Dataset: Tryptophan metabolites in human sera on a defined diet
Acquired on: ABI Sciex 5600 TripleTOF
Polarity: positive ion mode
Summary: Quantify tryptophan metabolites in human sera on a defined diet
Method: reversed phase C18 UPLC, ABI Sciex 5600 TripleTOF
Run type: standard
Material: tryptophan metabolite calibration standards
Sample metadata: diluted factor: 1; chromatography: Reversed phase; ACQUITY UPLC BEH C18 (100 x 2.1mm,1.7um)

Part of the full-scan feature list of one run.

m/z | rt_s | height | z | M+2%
142.102 | 14 | 3.5e2 | - | -
293.890 | 14 | 2.9e2 | - | -
209.966 | 14 | 2.6e2 | - | -
184.983 | 14 | 2.6e2 | - | -
111.972 | 35 | 3.4e2 | - | -
384.352 | 35 | 2.9e2 | - | -
351.349 | 35 | 2.6e2 | - | -
56.968 | 37 | 6.5e2 | - | -
61.012 | 37 | 2.7e2 | - | -
218.892 | 37 | 2.5e2 | - | -
352.357 | 39 | 1.8e3 | - | -
161.029 | 39 | 1.6e3 | - | -
84.966 | 39 | 1.2e3 | - | -
247.922 | 39 | 4.1e2 | - | -
241.281 | 39 | 3.9e2 | - | -
184.905 | 39 | 3.7e2 | - | -
149.968 | 39 | 3.6e2 | - | -
275.922 | 39 | 3.5e2 | - | -
125.998 | 39 | 3.3e2 | - | -
110.019 | 39 | 2.8e2 | - | -
140.975 | 39 | 2.7e2 | - | -
183.123 | 39 | 2.6e2 | - | -
369.360 | 39 | 2.6e2 | - | -
185.947 | 44 | 3.8e2 | - | -
303.922 | 44 | 3.3e2 | - | -
273.926 | 44 | 2.5e2 | - | -
118.134 | 46 | 3.9e2 | - | -
241.913 | 51 | 3.1e2 | - | -
353.361 | 55 | 8.9e2 | 1 | -
225.284 | 55 | 5.2e2 | - | -
335.169 | 55 | 3.1e2 | - | -
205.108 | 55 | 3.0e2 | - | -
373.147 | 55 | 2.9e2 | - | -
206.047 | 55 | 2.7e2 | - | -
223.933 | 55 | 2.5e2 | - | -
195.934 | 58 | 1.6e3 | - | -
208.968 | 58 | 1.0e3 | - | -
190.954 | 58 | 9.3e2 | - | -
236.967 | 58 | 8.3e2 | - | -
167.935 | 58 | 6.0e2 | - | -
245.924 | 58 | 5.8e2 | - | -
225.986 | 58 | 3.9e2 | - | -
181.953 | 58 | 2.8e2 | - | -
151.938 | 58 | 2.7e2 | - | -
126.982 | 67 | 7.1e2 | - | -
122.108 | 67 | 6.0e2 | - | -
79.027 | 71 | 8.1e4 | 1 | 12
64.002 | 71 | 1.3e4 | - | -
195.971 | 71 | 6.3e3 | 1 | -
223.970 | 71 | 4.6e3 | - | -
178.965 | 71 | 3.6e3 | - | -
61.014 | 71 | 3.6e3 | - | -
134.969 | 71 | 1.7e3 | - | -
145.004 | 71 | 1.4e3 | - | -
179.956 | 71 | 1.3e3 | - | -
98.004 | 71 | 1.3e3 | - | -
78.784 | 71 | 1.3e3 | - | -
167.972 | 71 | 1.2e3 | - | -
101.012 | 71 | 9.7e2 | - | -
180.966 | 71 | 8.7e2 | - | -
241.016 | 71 | 7.4e2 | - | -
62.022 | 71 | 5.9e2 | - | -
193.974 | 71 | 5.7e2 | - | -
149.959 | 71 | 5.4e2 | - | -
133.962 | 74 | 1.3e3 | - | -
162.991 | 74 | 6.7e2 | - | -
182.963 | 74 | 4.5e2 | - | -
172.115 | 90 | 2.9e2 | - | -
161.029 | 92 | 3.8e2 | - | -
53.017 | 92 | 3.1e2 | - | -
143.974 | 94 | 1.6e3 | - | -
353.361 | 94 | 1.3e3 | 1 | -
157.983 | 94 | 1.1e3 | - | -
113.974 | 94 | 9.5e2 | - | -
126.982 | 94 | 6.9e2 | - | -
371.149 | 94 | 6.6e2 | - | -
225.284 | 94 | 6.2e2 | - | -
391.335 | 94 | 5.7e2 | - | -
241.281 | 94 | 5.5e2 | - | -
140.107 | 94 | 4.1e2 | - | -
167.935 | 94 | 3.9e2 | - | -
179.005 | 94 | 3.8e2 | - | -
205.110 | 94 | 3.6e2 | - | -
235.197 | 94 | 3.6e2 | - | -
217.885 | 94 | 3.4e2 | - | -
90.955 | 94 | 3.3e2 | - | -
369.362 | 94 | 3.3e2 | - | -
145.063 | 94 | 3.3e2 | - | -
87.951 | 94 | 3.2e2 | - | -
110.070 | 94 | 3.1e2 | - | -
129.984 | 94 | 3.0e2 | - | -
279.192 | 94 | 3.0e2 | - | -
155.196 | 94 | 2.9e2 | - | -
384.354 | 94 | 2.8e2 | - | -
355.117 | 94 | 2.8e2 | - | -
217.030 | 94 | 2.8e2 | - | -
155.099 | 94 | 2.8e2 | - | -
160.980 | 94 | 2.7e2 | - | -
218.892 | 94 | 2.6e2 | - | -
148.952 | 94 | 2.6e2 | - | -
367.348 | 94 | 2.5e2 | - | -
355.153 | 94 | 2.5e2 | - | -
185.114 | 94 | 2.5e2 | - | -
55.012 | 101 | 2.8e2 | - | -
96.969 | 106 | 5.9e3 | - | -
114.982 | 106 | 7.0e2 | - | -
71.934 | 106 | 6.4e2 | - | -
72.942 | 106 | 6.2e2 | - | -
100.965 | 106 | 5.5e2 | - | -
126.979 | 106 | 5.3e2 | - | -
73.950 | 106 | 4.0e2 | - | -
130.979 | 108 | 5.7e3 | - | -
158.978 | 108 | 5.6e3 | 1 | -
112.966 | 108 | 4.3e3 | - | -
352.356 | 108 | 3.0e3 | - | -
89.947 | 108 | 2.8e3 | - | -
117.946 | 108 | 2.8e3 | - | -
141.973 | 108 | 2.4e3 | - | -
97.976 | 108 | 1.6e3 | - | -
99.977 | 108 | 1.6e3 | - | -
195.935 | 108 | 1.4e3 | - | -
98.970 | 108 | 1.3e3 | - | -
186.977 | 108 | 1.2e3 | - | -
275.923 | 108 | 1.2e3 | - | -
186.079 | 108 | 1.2e3 | - | -
391.333 | 108 | 1.1e3 | - | -
128.964 | 108 | 1.1e3 | - | -
129.082 | 108 | 1.0e3 | - | -
212.904 | 108 | 9.5e2 | - | -
127.053 | 108 | 8.7e2 | - | -
236.966 | 108 | 7.7e2 | - | -
136.075 | 108 | 7.6e2 | - | -
156.983 | 108 | 7.5e2 | - | -
383.343 | 108 | 7.2e2 | - | -
162.015 | 108 | 6.9e2 | - | -
141.003 | 108 | 6.9e2 | - | -
217.132 | 108 | 6.8e2 | - | -
117.971 | 108 | 5.9e2 | - | -
335.169 | 108 | 5.6e2 | - | -
171.016 | 108 | 5.5e2 | - | -
149.038 | 108 | 5.4e2 | - | -
303.922 | 108 | 5.4e2 | - | -
101.973 | 108 | 5.2e2 | - | -
225.985 | 108 | 5.2e2 | - | -
219.199 | 108 | 5.1e2 | - | -
167.971 | 108 | 5.0e2 | - | -
101.951 | 108 | 4.9e2 | - | -
130.063 | 108 | 4.8e2 | - | -
234.008 | 108 | 4.7e2 | - | -
172.114 | 108 | 4.6e2 | - | -
351.350 | 108 | 4.3e2 | - | -
153.070 | 108 | 4.3e2 | - | -
241.913 | 108 | 4.2e2 | - | -
171.098 | 108 | 4.0e2 | - | -
185.005 | 108 | 3.7e2 | - | -
167.054 | 108 | 3.5e2 | - | -
220.206 | 108 | 3.4e2 | - | -
140.084 | 108 | 3.4e2 | - | -
108.971 | 108 | 3.2e2 | - | -
177.002 | 108 | 3.1e2 | - | -
98.069 | 108 | 3.1e2 | - | -
223.092 | 108 | 2.9e2 | - | -
154.102 | 108 | 2.9e2 | - | -
172.010 | 108 | 2.8e2 | - | -
279.127 | 108 | 2.6e2 | - | -
223.933 | 108 | 2.6e2 | - | -
259.920 | 108 | 2.5e2 | - | -
243.913 | 120 | 3.0e2 | - | -
465.508 | 124 | 3.1e2 | - | -
245.884 | 129 | 3.0e2 | - | -
209.116 | 129 | 2.7e2 | - | -
196.935 | 129 | 2.7e2 | - | -
372.149 | 134 | 3.7e2 | - | -
384.351 | 134 | 3.0e2 | - | -
205.110 | 134 | 2.9e2 | - | -
131.999 | 134 | 2.7e2 | - | -
128.079 | 134 | 2.7e2 | - | -
145.945 | 136 | 1.6e3 | 1 | -
142.980 | 136 | 3.1e2 | - | -
262.889 | 138 | 6.8e2 | - | -
126.982 | 138 | 6.4e2 | - | -
258.918 | 138 | 5.5e2 | - | -
128.982 | 138 | 4.0e2 | - | -
196.932 | 138 | 3.5e2 | - | -
253.210 | 138 | 3.2e2 | - | -
241.913 | 138 | 3.1e2 | - | -
206.047 | 138 | 3.1e2 | - | -
140.002 | 138 | 2.9e2 | - | -
278.943 | 138 | 2.6e2 | - | -
268.137 | 138 | 2.5e2 | - | -
59.053 | 140 | 4.1e2 | - | -
60.048 | 140 | 2.6e2 | - | -
246.891 | 147 | 2.7e2 | - | -
313.182 | 157 | 3.5e2 | - | -
341.140 | 157 | 3.2e2 | - | -
354.364 | 157 | 3.0e2 | - | -
185.004 | 157 | 2.8e2 | - | -
279.194 | 157 | 2.8e2 | - | -
271.296 | 157 | 2.6e2 | - | -
358.249 | 157 | 2.5e2 | - | -
